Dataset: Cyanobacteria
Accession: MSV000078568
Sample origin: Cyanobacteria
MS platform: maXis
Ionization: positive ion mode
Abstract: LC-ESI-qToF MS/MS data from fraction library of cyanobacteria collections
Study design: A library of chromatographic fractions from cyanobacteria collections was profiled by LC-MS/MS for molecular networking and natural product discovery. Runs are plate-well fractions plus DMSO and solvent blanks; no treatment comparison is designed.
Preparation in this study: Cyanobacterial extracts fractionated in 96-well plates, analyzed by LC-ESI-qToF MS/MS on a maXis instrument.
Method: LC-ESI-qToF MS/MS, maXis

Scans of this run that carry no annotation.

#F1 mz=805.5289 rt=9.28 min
BIG PEAKS (>50%): 717.4178, 803.5661
MID-SIZE PEAKS (15-50%): 243.0834, 315.1015, 373.0950, 493.2747, 523.3215, 579.2981, 703.3966, 803.4797

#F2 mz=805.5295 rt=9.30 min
BIG PEAKS (>50%): 803.5598
MID-SIZE PEAKS (15-50%): 493.2838, 523.3136, 565.3013, 636.3610, 703.4039, 704.4048, 717.4177, 788.4897, 802.5118

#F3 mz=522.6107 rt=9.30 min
BIG PEAKS (>50%): 101.0067, 133.0821, 137.0974, 167.0663, 185.0077, 269.1673, 270.3077, 361.2168, 455.3408, 479.3408

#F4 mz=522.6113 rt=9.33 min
BIG PEAKS (>50%): 270.3114, 320.8612, 359.2830, 376.2654, 381.2928, 402.8098, 479.3566, 507.5428, 519.8217, 520.6281

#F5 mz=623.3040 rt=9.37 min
BIG PEAKS (>50%): 545.2535, 573.2480
MID-SIZE PEAKS (15-50%): 378.3374, 531.2347, 535.2701, 546.2595, 564.2717, 575.2601, 605.2706, 606.2767

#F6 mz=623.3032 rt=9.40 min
BIG PEAKS (>50%): 545.2529, 573.2442
MID-SIZE PEAKS (15-50%): 339.2912, 407.2193, 486.2139, 546.2579, 565.2582, 605.2708, 607.2814, 609.4172

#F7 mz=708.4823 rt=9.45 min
BIG PEAKS (>50%): 311.2599, 705.4846, 705.9921, 706.4667, 706.5076
MID-SIZE PEAKS (15-50%): 158.9943, 260.1609, 466.5223, 517.4231, 622.2639

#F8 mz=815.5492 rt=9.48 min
BIG PEAKS (>50%): 519.2928, 523.3209, 538.3367, 591.4832, 802.6193
MID-SIZE PEAKS (15-50%): 76.0911, 245.1154, 353.3097, 533.1408, 586.8171

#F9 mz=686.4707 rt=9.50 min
BIG PEAKS (>50%): 226.9442, 235.1273, 683.4236, 683.9713, 684.4668
MID-SIZE PEAKS (15-50%): 152.0750, 164.0780, 214.1344, 613.7886, 682.4788

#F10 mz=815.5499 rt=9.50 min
BIG PEAKS (>50%): 523.3227, 537.3416
MID-SIZE PEAKS (15-50%): 184.0778, 339.2817, 353.2998, 354.3039, 535.2904, 591.4930, 653.4284, 751.5464

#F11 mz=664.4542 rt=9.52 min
BIG PEAKS (>50%): 231.1341, 405.1656, 525.3337, 634.9164, 661.4524, 661.9515, 662.1816, 662.4545
MID-SIZE PEAKS (15-50%): 211.1307, 421.3352

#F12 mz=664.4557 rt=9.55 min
BIG PEAKS (>50%): 144.0744, 258.1615, 283.2561, 311.8472, 313.2263, 365.1384, 387.0834, 661.4523, 661.9562, 662.4493

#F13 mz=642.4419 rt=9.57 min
BIG PEAKS (>50%): 158.9613, 226.9464, 243.0347, 246.0316, 388.2213, 472.2346, 631.9327, 639.4131, 639.9598, 640.4402

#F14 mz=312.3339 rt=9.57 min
BIG PEAKS (>50%): 135.0822, 142.9895, 243.9415, 263.7065, 270.2784, 280.1777, 299.1892, 300.1883, 308.7585, 310.3100

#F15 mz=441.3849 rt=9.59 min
BIG PEAKS (>50%): 149.0965, 173.1294, 175.1454, 177.1626, 287.2363
MID-SIZE PEAKS (15-50%): 147.1147, 233.1893, 423.3602, 427.3476, 438.3583

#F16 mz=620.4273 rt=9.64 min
BIG PEAKS (>50%): 121.1050, 132.0970, 182.1176, 339.2971, 340.3542, 585.8822, 601.3007, 609.9189, 617.4184, 617.9424

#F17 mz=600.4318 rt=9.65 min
BIG PEAKS (>50%): 598.3947, 598.8923
SMALL PEAKS (<15%): 97.0639, 133.0967, 187.1445, 219.1229, 243.1471, 535.3902, 570.4501, 597.4175

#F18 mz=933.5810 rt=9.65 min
BIG PEAKS (>50%): 655.3289, 681.3459
MID-SIZE PEAKS (15-50%): 313.2727, 493.2806, 551.2250, 601.2292, 656.3318, 657.3295, 865.4824, 866.4994

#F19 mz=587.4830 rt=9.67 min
BIG PEAKS (>50%): 147.1145, 173.0901, 185.1297, 235.2064, 335.2542, 365.2414, 569.4551, 570.4531, 584.4354, 585.4108

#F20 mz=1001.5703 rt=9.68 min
BIG PEAKS (>50%): 933.5544
MID-SIZE PEAKS (15-50%): 586.2526, 934.5541, 935.5592, 984.5018
SMALL PEAKS (<15%): 313.1843, 466.5612, 471.2401, 866.5331, 870.4868

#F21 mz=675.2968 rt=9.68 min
BIG PEAKS (>50%): 584.2391, 587.2563, 588.2730
MID-SIZE PEAKS (15-50%): 365.1235, 397.1344, 399.2455, 556.2461, 565.2899, 589.2724, 662.4434

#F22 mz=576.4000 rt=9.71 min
BIG PEAKS (>50%): 574.4072
MID-SIZE PEAKS (15-50%): 141.9967, 287.1111, 318.1557, 429.1411, 439.7475, 565.3956, 566.2648, 573.4197, 574.8712

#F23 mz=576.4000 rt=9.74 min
BIG PEAKS (>50%): 574.4058
MID-SIZE PEAKS (15-50%): 226.9480, 241.0970, 255.1425, 438.6675, 561.4403, 573.2958, 573.5013, 573.9023, 574.2907

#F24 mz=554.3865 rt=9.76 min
BIG PEAKS (>50%): 551.8889, 552.4141
MID-SIZE PEAKS (15-50%): 177.1114, 232.1309, 430.4780, 498.2560, 543.3810, 543.8768, 551.4272, 552.3561

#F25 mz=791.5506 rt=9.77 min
BIG PEAKS (>50%): 198.9724, 313.2741, 495.2973, 511.2842, 537.3038, 788.4992, 789.5115
MID-SIZE PEAKS (15-50%): 342.7999, 435.1399, 764.5657

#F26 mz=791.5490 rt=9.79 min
BIG PEAKS (>50%): 311.2581, 351.2559, 495.2834, 788.5246
MID-SIZE PEAKS (15-50%): 147.1169, 227.1488, 310.6606, 337.2328, 391.1093, 415.2384

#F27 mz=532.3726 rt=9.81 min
BIG PEAKS (>50%): 116.0622, 158.9616, 174.1574, 215.8590, 383.1605, 393.6757, 476.5526, 529.3284, 529.4054, 530.3635

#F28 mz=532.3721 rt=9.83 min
BIG PEAKS (>50%): 188.1011, 232.1156, 285.0611, 395.7216, 406.2242, 521.3613, 521.8788, 529.3742, 529.8722, 530.3835

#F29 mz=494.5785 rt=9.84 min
BIG PEAKS (>50%): 188.0793, 249.1069, 292.1269, 429.3389, 452.2209, 453.3376, 455.3468, 456.3514, 491.3631, 492.5522

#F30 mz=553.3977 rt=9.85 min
BIG PEAKS (>50%): 188.0984, 214.0412, 243.1188, 272.0910, 292.1983, 374.1223, 550.6484, 550.9034, 551.3314, 551.4220

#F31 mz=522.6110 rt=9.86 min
BIG PEAKS (>50%): 128.0613, 185.1270, 270.3262, 285.0478, 296.1374, 329.2624, 396.2426, 519.3419, 520.3243, 520.5764

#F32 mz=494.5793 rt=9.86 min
BIG PEAKS (>50%): 112.0729, 206.9932, 226.9503, 352.9215, 366.3414, 413.2174, 433.3193, 463.1416, 463.3129, 492.5517

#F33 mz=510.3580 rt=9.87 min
BIG PEAKS (>50%): 508.5464, 508.5783
MID-SIZE PEAKS (15-50%): 155.1062, 166.1264, 232.1309, 256.3049, 313.2935, 494.3013, 499.3568, 508.3537

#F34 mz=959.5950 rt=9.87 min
BIG PEAKS (>50%): 257.1203, 355.1758, 362.9128, 587.2167, 618.2523, 649.2170, 681.3472, 795.5067, 955.5492, 957.5264

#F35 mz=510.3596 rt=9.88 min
BIG PEAKS (>50%): 508.5804
MID-SIZE PEAKS (15-50%): 144.0770, 314.2419, 499.3566, 499.8453, 507.3043, 507.3588, 508.3013
SMALL PEAKS (<15%): 173.1400, 254.1438

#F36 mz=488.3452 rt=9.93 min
BIG PEAKS (>50%): 212.0082, 212.0691, 219.1729, 254.1359, 362.9367, 401.2940, 422.8201, 477.8311, 486.3560, 486.5292

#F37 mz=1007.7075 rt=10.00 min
BIG PEAKS (>50%): 226.9502, 275.2021, 474.3583, 568.2176, 602.2372, 611.2811, 702.1071, 751.4384, 752.4240, 959.4430

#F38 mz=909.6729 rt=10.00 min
BIG PEAKS (>50%): 98.1018, 410.2532, 535.3665, 579.2208, 653.3167, 657.3389, 658.3724, 904.5855, 907.4659, 907.5681

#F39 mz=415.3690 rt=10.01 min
BIG PEAKS (>50%): 109.1074, 123.1171, 161.1015, 173.0901, 173.1373, 175.1109, 187.1389, 225.1580, 229.1497, 413.2708

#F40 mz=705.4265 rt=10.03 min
BIG PEAKS (>50%): 427.1108
MID-SIZE PEAKS (15-50%): 151.0754, 168.1073, 177.0981, 294.2191, 325.2122, 339.0920, 409.0937, 428.1121, 429.1122

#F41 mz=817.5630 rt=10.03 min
BIG PEAKS (>50%): 197.0848, 309.2452, 313.2759, 537.2937, 539.2967, 654.5967, 655.6001, 731.5389, 813.5178, 814.5209

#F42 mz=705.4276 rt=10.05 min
BIG PEAKS (>50%): 226.9546, 427.1075, 430.9128
MID-SIZE PEAKS (15-50%): 131.0832, 158.9651, 362.9273, 428.1129, 701.3936, 702.5318, 703.4874

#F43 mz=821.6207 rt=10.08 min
BIG PEAKS (>50%): 522.3098, 577.5261, 817.5291, 818.5469, 819.5836
MID-SIZE PEAKS (15-50%): 537.2987, 539.2982, 546.1726, 593.3364, 818.6161

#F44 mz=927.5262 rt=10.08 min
BIG PEAKS (>50%): 925.4998
MID-SIZE PEAKS (15-50%): 669.2463, 671.2454, 923.5005
SMALL PEAKS (<15%): 157.0953, 319.0935, 365.1806, 375.9762, 385.1382, 923.0142

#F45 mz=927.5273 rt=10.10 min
BIG PEAKS (>50%): 925.5024
MID-SIZE PEAKS (15-50%): 669.2637
SMALL PEAKS (<15%): 265.1373, 467.2733, 468.2568, 671.2555, 683.3578, 685.3480, 791.5194, 925.5830

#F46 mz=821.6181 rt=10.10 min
BIG PEAKS (>50%): 313.2722, 318.2127, 385.1815, 521.2982, 523.3253, 655.6133, 656.6329, 817.5413, 818.5480, 819.5635

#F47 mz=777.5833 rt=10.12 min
BIG PEAKS (>50%): 393.2979
MID-SIZE PEAKS (15-50%): 226.0614, 226.9570, 413.2657, 469.2692, 523.3248, 615.4978, 616.4990, 774.8663, 775.5473

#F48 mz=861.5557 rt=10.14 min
BIG PEAKS (>50%): 495.2980
MID-SIZE PEAKS (15-50%): 393.2955, 496.2996
SMALL PEAKS (<15%): 394.2985, 413.2673, 417.2525, 466.5289, 467.3484, 467.5369, 791.5214

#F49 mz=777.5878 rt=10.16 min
BIG PEAKS (>50%): 413.2675
MID-SIZE PEAKS (15-50%): 168.0942, 202.1767, 248.1370, 273.1818, 438.1167, 466.2942, 603.4729, 644.3030, 762.5914

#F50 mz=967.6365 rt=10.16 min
BIG PEAKS (>50%): 495.2990
MID-SIZE PEAKS (15-50%): 226.9511, 482.2385, 494.5610, 496.2983, 602.2354, 963.5894
SMALL PEAKS (<15%): 431.2457, 659.2043, 965.5803

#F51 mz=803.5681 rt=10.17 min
BIG PEAKS (>50%): 413.2644
MID-SIZE PEAKS (15-50%): 414.2673
SMALL PEAKS (<15%): 171.0058, 226.9517, 415.2770, 526.2710, 677.3837, 715.5068, 716.5161, 803.5684

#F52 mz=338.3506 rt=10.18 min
BIG PEAKS (>50%): 111.1160, 135.1154, 167.1409, 171.1657, 212.2009, 226.2206, 268.2622, 282.2789, 303.3060, 321.3156

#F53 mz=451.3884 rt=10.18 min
BIG PEAKS (>50%): 413.2682
MID-SIZE PEAKS (15-50%): 155.1085, 163.9046, 166.0749, 171.0772, 260.1509, 301.1375, 407.3466, 427.7977, 449.4022

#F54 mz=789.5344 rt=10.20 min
BIG PEAKS (>50%): 495.2939, 509.2704
MID-SIZE PEAKS (15-50%): 313.2717, 337.2729, 367.2177, 451.3723, 521.3099, 614.4997, 786.5393, 787.5599

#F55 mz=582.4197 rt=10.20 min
BIG PEAKS (>50%): 95.0858, 137.0951, 152.1117, 175.1462, 302.1814, 390.2791, 402.1350, 447.8956, 464.7486, 579.2716

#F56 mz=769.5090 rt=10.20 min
BIG PEAKS (>50%): 491.2594, 587.4709
MID-SIZE PEAKS (15-50%): 223.2083, 226.9477, 277.2076, 278.2211, 311.2519, 413.2656, 519.2941, 588.4669

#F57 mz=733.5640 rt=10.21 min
BIG PEAKS (>50%): 458.2027
MID-SIZE PEAKS (15-50%): 160.0750, 227.1277, 290.8152, 311.1833, 459.2043, 480.3395, 504.2437, 691.3068, 718.3130

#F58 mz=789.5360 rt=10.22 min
BIG PEAKS (>50%): 313.2759, 315.1942, 317.1732, 495.2911, 509.2602, 613.4881, 631.5050
MID-SIZE PEAKS (15-50%): 496.2888, 535.2849, 787.5822

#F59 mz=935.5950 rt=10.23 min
BIG PEAKS (>50%): 601.2330, 657.3456
MID-SIZE PEAKS (15-50%): 602.2363, 621.2310, 659.3533, 681.3450, 682.3502, 773.5105, 795.5139, 933.6097

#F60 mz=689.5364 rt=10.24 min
BIG PEAKS (>50%): 153.0954, 158.9593, 186.1386, 227.1281, 227.9476, 287.1586, 313.2798, 331.0925, 687.3839, 687.4329

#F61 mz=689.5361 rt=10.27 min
BIG PEAKS (>50%): 216.9188, 230.1460, 238.9171, 373.1068, 413.0923, 494.5800, 685.4217, 687.4730, 687.5240, 687.5605

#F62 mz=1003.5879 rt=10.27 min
BIG PEAKS (>50%): 935.5724
MID-SIZE PEAKS (15-50%): 936.5679, 937.5767
SMALL PEAKS (<15%): 226.9477, 341.1620, 421.2294, 452.1110, 455.3200, 601.2303, 959.4229

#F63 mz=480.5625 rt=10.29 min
BIG PEAKS (>50%): 154.9598, 170.0791, 173.0952, 186.9781, 195.1393, 271.3167, 294.3179, 297.3404, 377.9619, 433.2982

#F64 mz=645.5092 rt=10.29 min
BIG PEAKS (>50%): 97.0638, 157.0004, 234.8920, 365.1650, 442.8676, 580.3210, 600.3434, 628.3295, 643.4145, 643.4824

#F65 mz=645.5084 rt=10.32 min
BIG PEAKS (>50%): 95.0509, 139.0688, 165.1247, 181.1222, 253.1402, 295.1446, 374.8960, 577.3762, 630.3163, 642.4127

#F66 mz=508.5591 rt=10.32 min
BIG PEAKS (>50%): 207.0731, 219.2167, 243.0535, 256.2676, 278.1247, 311.2583, 327.3472, 338.1468, 387.1361, 506.4277

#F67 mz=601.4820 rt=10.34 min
BIG PEAKS (>50%): 599.4205
MID-SIZE PEAKS (15-50%): 125.1324, 184.8886, 209.1171, 227.9531, 241.1985, 247.1380, 283.0919, 376.1031, 509.1802

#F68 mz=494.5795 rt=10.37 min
BIG PEAKS (>50%): 226.9502, 492.5501
MID-SIZE PEAKS (15-50%): 190.1316, 242.2918, 284.2919, 294.9361, 303.2686, 310.6709, 362.9436, 474.2567

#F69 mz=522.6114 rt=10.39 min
BIG PEAKS (>50%): 106.0750, 270.3138, 271.3165, 320.8596, 427.2752, 520.5780
MID-SIZE PEAKS (15-50%): 159.0769, 196.1219, 383.1876, 407.2795

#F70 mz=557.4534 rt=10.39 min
BIG PEAKS (>50%): 236.0506, 239.2615, 264.0829, 283.0887, 284.2955, 304.1531, 470.3526, 554.3717, 554.8843, 555.3889

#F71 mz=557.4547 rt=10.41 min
BIG PEAKS (>50%): 233.1111, 266.2401, 282.0933, 327.2214, 413.6501, 458.6808, 553.8637, 554.3804, 554.8683, 555.3726

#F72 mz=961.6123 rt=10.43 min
BIG PEAKS (>50%): 579.2151, 681.3395, 683.3522
MID-SIZE PEAKS (15-50%): 226.9521, 639.2335, 799.5284, 832.5343, 917.4697, 957.5422, 959.7670

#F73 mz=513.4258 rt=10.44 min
BIG PEAKS (>50%): 226.9495, 236.0888, 284.2849, 470.3576, 510.3414, 510.5517, 511.3754, 511.5569
MID-SIZE PEAKS (15-50%): 191.0986, 510.8574

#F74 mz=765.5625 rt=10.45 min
BIG PEAKS (>50%): 226.9473, 498.3192, 589.4961, 762.5304, 763.4941
MID-SIZE PEAKS (15-50%): 243.0935, 339.2870, 346.1491, 498.8949, 590.4899

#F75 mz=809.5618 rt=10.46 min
BIG PEAKS (>50%): 679.4009, 680.4052, 721.4481
MID-SIZE PEAKS (15-50%): 569.3262, 681.4039, 707.4302, 708.4352, 722.4485, 723.4503, 791.5264

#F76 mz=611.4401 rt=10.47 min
BIG PEAKS (>50%): 171.1240, 195.1754, 302.2263, 383.2148, 404.9293, 543.4453, 608.4139, 608.4877, 609.4220, 609.4904

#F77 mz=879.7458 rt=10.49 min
BIG PEAKS (>50%): 451.3551
MID-SIZE PEAKS (15-50%): 452.3567
SMALL PEAKS (<15%): 453.3534, 469.3671, 470.3640, 553.2971, 575.2803, 791.5287, 809.5291, 810.5432

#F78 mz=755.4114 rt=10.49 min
BIG PEAKS (>50%): 497.1500, 499.1475, 500.1513, 753.3918
MID-SIZE PEAKS (15-50%): 193.0773, 277.1418, 321.1663, 325.2686, 411.3748, 753.5518

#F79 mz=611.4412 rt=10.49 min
BIG PEAKS (>50%): 576.3733, 609.4493
MID-SIZE PEAKS (15-50%): 223.9509, 252.1884, 259.2052, 264.1824, 283.2062, 284.2722, 292.0284, 567.4413

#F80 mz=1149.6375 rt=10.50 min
BIG PEAKS (>50%): 487.2354, 1147.6071
MID-SIZE PEAKS (15-50%): 162.8365, 397.1862, 508.3356, 530.1624, 885.5729, 891.3501, 1145.6223, 1146.5773

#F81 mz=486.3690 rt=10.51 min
BIG PEAKS (>50%): 208.0569
MID-SIZE PEAKS (15-50%): 209.0586
SMALL PEAKS (<15%): 210.0622, 349.1775, 447.3085, 469.8378, 482.5489, 483.3528, 483.9357, 484.7767

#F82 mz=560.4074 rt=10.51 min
BIG PEAKS (>50%): 282.0925
MID-SIZE PEAKS (15-50%): 217.1157, 283.0929, 558.4423, 558.5604
SMALL PEAKS (<15%): 191.1429, 404.7372, 486.3557, 493.3598, 557.4299

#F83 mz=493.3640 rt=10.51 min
BIG PEAKS (>50%): 359.2539, 447.3045, 448.3040, 461.3242
MID-SIZE PEAKS (15-50%): 122.8455, 295.1379, 445.2847, 452.3537, 462.3263, 491.3354

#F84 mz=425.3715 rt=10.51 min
BIG PEAKS (>50%): 121.1004, 157.1031, 172.1697, 189.1603, 207.0732, 227.1816, 352.2971, 379.2979, 393.3727, 411.3541

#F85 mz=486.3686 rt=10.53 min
BIG PEAKS (>50%): 208.0576
SMALL PEAKS (<15%): 149.1271, 167.1100, 209.0613, 213.1104, 226.9491, 266.0776, 420.8777, 483.5164, 484.4755

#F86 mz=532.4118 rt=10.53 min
BIG PEAKS (>50%): 254.1013, 530.5240
MID-SIZE PEAKS (15-50%): 226.9563, 530.3900
SMALL PEAKS (<15%): 227.9531, 320.3493, 321.1548, 467.3047, 516.4857, 529.8169

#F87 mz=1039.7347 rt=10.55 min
BIG PEAKS (>50%): 430.9138, 765.5447, 783.4684, 784.4729
MID-SIZE PEAKS (15-50%): 226.9479, 362.9270, 471.2642, 619.4392, 638.2816, 1027.5710

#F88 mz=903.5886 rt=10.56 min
BIG PEAKS (>50%): 629.2231
MID-SIZE PEAKS (15-50%): 226.9495, 538.2557, 565.2457, 601.2244, 608.2501, 625.2581, 628.2421, 630.2315, 901.5566

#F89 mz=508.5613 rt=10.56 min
BIG PEAKS (>50%): 141.0899, 149.1297, 169.0842, 189.1617, 215.0325, 226.9532, 232.1218, 238.2993, 433.3028, 506.5727

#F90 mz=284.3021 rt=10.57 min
BIG PEAKS (>50%): 111.1205, 130.0690, 175.1569, 180.1382, 201.1765, 202.9814, 213.1630, 218.1584, 266.2079, 280.9100

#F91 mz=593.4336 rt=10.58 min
BIG PEAKS (>50%): 313.2706, 314.2738, 315.1913, 316.1973, 590.4453, 591.3932, 591.4499, 591.5030
MID-SIZE PEAKS (15-50%): 335.2544, 388.8532

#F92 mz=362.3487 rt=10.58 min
BIG PEAKS (>50%): 158.9635, 226.9497
MID-SIZE PEAKS (15-50%): 167.0381, 167.0613, 173.0979, 255.2186, 261.0313, 273.2642, 287.2290, 295.2098

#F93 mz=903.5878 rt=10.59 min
BIG PEAKS (>50%): 226.9501, 625.2618, 629.2250
MID-SIZE PEAKS (15-50%): 537.2402, 565.2463, 607.2492, 628.2453, 630.2203, 835.5518, 901.5429

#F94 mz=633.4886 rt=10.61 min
BIG PEAKS (>50%): 362.9238, 430.9091, 631.4353
MID-SIZE PEAKS (15-50%): 155.0638, 158.9608, 211.0960, 226.9494, 231.1401, 321.1566, 333.2389

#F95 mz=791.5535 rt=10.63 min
BIG PEAKS (>50%): 198.9723, 226.9496, 495.2879, 496.2975, 497.3112, 537.3034, 538.3106
MID-SIZE PEAKS (15-50%): 787.6370, 789.4764, 789.5263

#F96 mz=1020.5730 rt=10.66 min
BIG PEAKS (>50%): 615.2417, 616.2466
MID-SIZE PEAKS (15-50%): 555.1932, 617.2438, 893.5352, 952.5468, 952.5623, 953.5605, 955.5530
SMALL PEAKS (<15%): 949.5974

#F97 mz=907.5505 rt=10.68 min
BIG PEAKS (>50%): 629.2220, 630.2263
MID-SIZE PEAKS (15-50%): 226.9525, 538.2590, 601.2299, 602.2343, 626.2654, 631.2223, 903.5614, 904.5610

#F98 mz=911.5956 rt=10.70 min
BIG PEAKS (>50%): 629.2213, 630.2234, 631.2271, 908.5200
MID-SIZE PEAKS (15-50%): 601.2380, 602.2303, 632.2211, 657.3442, 907.5309, 909.6412

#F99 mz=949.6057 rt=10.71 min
BIG PEAKS (>50%): 615.2448, 616.2478
SMALL PEAKS (<15%): 525.2105, 543.2239, 555.1854, 556.1878, 586.2068, 587.2150, 617.2463, 893.5436

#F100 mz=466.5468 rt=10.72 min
BIG PEAKS (>50%): 155.0814, 237.1424, 270.3195, 286.8110, 288.1405, 308.1913, 399.2670, 463.3066, 463.7884, 464.3087

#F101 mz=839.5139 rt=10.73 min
BIG PEAKS (>50%): 771.5005, 772.5001
MID-SIZE PEAKS (15-50%): 226.9510, 493.2764, 773.5087
SMALL PEAKS (<15%): 519.2910, 566.8885, 793.5299, 836.5640, 839.5015

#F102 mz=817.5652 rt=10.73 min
BIG PEAKS (>50%): 147.0807, 184.0713, 521.3069, 523.3284, 537.2987, 814.4351, 815.5092, 815.5834, 816.0579
MID-SIZE PEAKS (15-50%): 249.2137

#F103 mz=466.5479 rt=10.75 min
BIG PEAKS (>50%): 123.0972, 270.3017, 280.0600, 463.2657, 463.4158, 463.8399, 464.3040, 464.4180
MID-SIZE PEAKS (15-50%): 464.5233

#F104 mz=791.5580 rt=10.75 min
BIG PEAKS (>50%): 239.2494, 317.2049, 497.3121, 509.3120, 511.2848, 523.3183
MID-SIZE PEAKS (15-50%): 337.0063, 459.2267, 498.3071, 789.4877

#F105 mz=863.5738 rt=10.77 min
BIG PEAKS (>50%): 347.2215, 583.2471, 792.5759
MID-SIZE PEAKS (15-50%): 231.0556, 491.2482, 539.3133, 791.5647, 793.5226, 793.5793, 794.5453

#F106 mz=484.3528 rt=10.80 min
BIG PEAKS (>50%): 206.0409
MID-SIZE PEAKS (15-50%): 481.5534
SMALL PEAKS (<15%): 201.1131, 207.0488, 441.3017, 442.3028, 481.2649, 482.2607, 482.3702, 482.5406

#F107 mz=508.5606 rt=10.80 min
BIG PEAKS (>50%): 228.0245, 256.2648
MID-SIZE PEAKS (15-50%): 180.1861, 226.9688, 268.2931, 285.2997, 443.3102, 446.1892, 505.4378, 506.3330

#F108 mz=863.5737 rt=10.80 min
BIG PEAKS (>50%): 347.2241, 583.2454, 792.5662
MID-SIZE PEAKS (15-50%): 348.2226, 481.2997, 517.2190, 592.8094, 859.5621, 859.6963, 860.5551

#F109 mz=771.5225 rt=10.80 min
BIG PEAKS (>50%): 769.4045
MID-SIZE PEAKS (15-50%): 226.9479, 493.2760, 513.1689, 767.4025, 768.4078, 769.5580
SMALL PEAKS (<15%): 339.2815, 566.8751, 767.5808

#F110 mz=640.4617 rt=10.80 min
BIG PEAKS (>50%): 173.1489, 228.0253, 283.2647, 574.3069, 637.3824, 638.3811
MID-SIZE PEAKS (15-50%): 250.0028, 296.2947, 363.2458, 605.8223

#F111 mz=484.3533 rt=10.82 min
BIG PEAKS (>50%): 206.0429
MID-SIZE PEAKS (15-50%): 207.0432, 441.2967, 481.5490
SMALL PEAKS (<15%): 185.0757, 450.2556, 481.4836, 482.2690, 482.3068, 482.5455

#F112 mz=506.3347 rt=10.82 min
BIG PEAKS (>50%): 228.0252, 256.2534
MID-SIZE PEAKS (15-50%): 270.3075, 284.2937, 441.2842, 466.2650, 474.2917, 503.4231, 504.3279, 504.4096

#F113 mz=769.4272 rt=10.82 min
BIG PEAKS (>50%): 226.9516, 513.1641, 767.4013
MID-SIZE PEAKS (15-50%): 194.9977, 223.2041, 309.1662, 493.2699, 511.1670, 589.4904, 766.5410

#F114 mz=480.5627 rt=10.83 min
BIG PEAKS (>50%): 206.0416
MID-SIZE PEAKS (15-50%): 124.0840, 160.0979, 226.9601, 227.7913, 242.2820, 300.0408, 315.1882, 441.2925, 478.2706

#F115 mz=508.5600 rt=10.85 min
BIG PEAKS (>50%): 256.2607, 284.2906
MID-SIZE PEAKS (15-50%): 142.0677, 163.0827, 270.3374, 294.9430, 332.1282, 371.1708, 433.2856, 491.1554

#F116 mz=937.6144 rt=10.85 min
BIG PEAKS (>50%): 601.2270, 602.2291
MID-SIZE PEAKS (15-50%): 492.2101, 603.2283, 604.2371, 657.3433, 658.3406, 683.3651, 797.5032, 935.5621

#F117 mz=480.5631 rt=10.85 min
BIG PEAKS (>50%): 125.0189, 175.1277, 191.1043, 201.0859, 343.1938, 428.6543, 439.3525, 441.2947, 477.2606, 478.3255

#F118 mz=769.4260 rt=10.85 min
BIG PEAKS (>50%): 767.4041
MID-SIZE PEAKS (15-50%): 226.9513, 509.1502, 511.1547, 513.1705, 547.4006, 765.5024, 766.3997, 766.6180, 767.5364
